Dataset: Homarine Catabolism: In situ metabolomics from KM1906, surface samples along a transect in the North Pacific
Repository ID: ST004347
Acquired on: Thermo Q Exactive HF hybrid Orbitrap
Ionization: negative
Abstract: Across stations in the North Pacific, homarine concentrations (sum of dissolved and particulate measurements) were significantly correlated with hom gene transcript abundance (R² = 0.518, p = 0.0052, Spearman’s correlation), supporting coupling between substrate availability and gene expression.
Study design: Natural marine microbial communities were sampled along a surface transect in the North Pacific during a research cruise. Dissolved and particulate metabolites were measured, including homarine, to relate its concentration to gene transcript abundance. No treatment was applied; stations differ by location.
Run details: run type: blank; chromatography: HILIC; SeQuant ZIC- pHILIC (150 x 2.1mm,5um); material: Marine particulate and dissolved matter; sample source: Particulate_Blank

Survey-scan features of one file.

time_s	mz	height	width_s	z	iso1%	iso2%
846	212.134	6.8e4	13	-	-	-
846	134.986	5.1e4	33	-	-	-
847	175.062	8.3e4	8	-	-	-
847	149.046	5.4e4	7	-	-	-
847	187.062	4.1e4	8	-	-	-
847	227.268	6.9e4	7	-	-	-
849	66.009	1.2e5	12	-	-	-
849	124.051	1.1e5	5	-	-	-
849	147.067	8.7e4	8	-	-	-
849	121.040	8.3e4	25	-	-	-
849	108.019	7.0e4	10	-	-	-
850	114.935	7.2e4	12	-	-	-
851	91.021	2.3e5	73	-	-	-
851	138.066	7.4e4	5	-	-	-
852	252.921	1.9e5	20	-	-	-
853	141.000	2.2e5	77	-	-	-
853	234.923	8.5e4	10	-	-	-
853	105.935	5.3e4	32	-	-	-
854	97.009	1.2e5	5	-	-	-
854	138.943	9.6e4	22	-	-	-
856	258.874	1.3e5	16	-	-	-
856	157.011	7.6e4	17	-	-	-
856	138.970	1.6e5	14	-	-	-
856	272.855	1.3e5	19	-	-	-
856	253.922	1.0e5	14	-	-	-
856	212.237	6.9e4	8	-	-	-
857	195.926	1.2e5	8	-	-	-
857	227.265	1.2e5	34	-	-	-
857	296.921	1.1e5	6	-	-	-
857	326.847	9.8e4	8	-	-	-
857	156.926	8.4e4	7	-	-	-
857	123.539	6.7e4	9	-	-	-
858	142.972	2.4e5	11	-	-	-
858	175.936	1.4e5	12	-	-	-
858	154.965	1.3e5	16	-	-	-
858	97.979	1.2e5	11	-	-	-
858	435.801	9.3e4	7	-	-	-
859	92.024	3.2e5	5	-	-	-
859	216.909	2.9e5	13	-	-	-
859	65.013	2.9e5	4	-	-	-
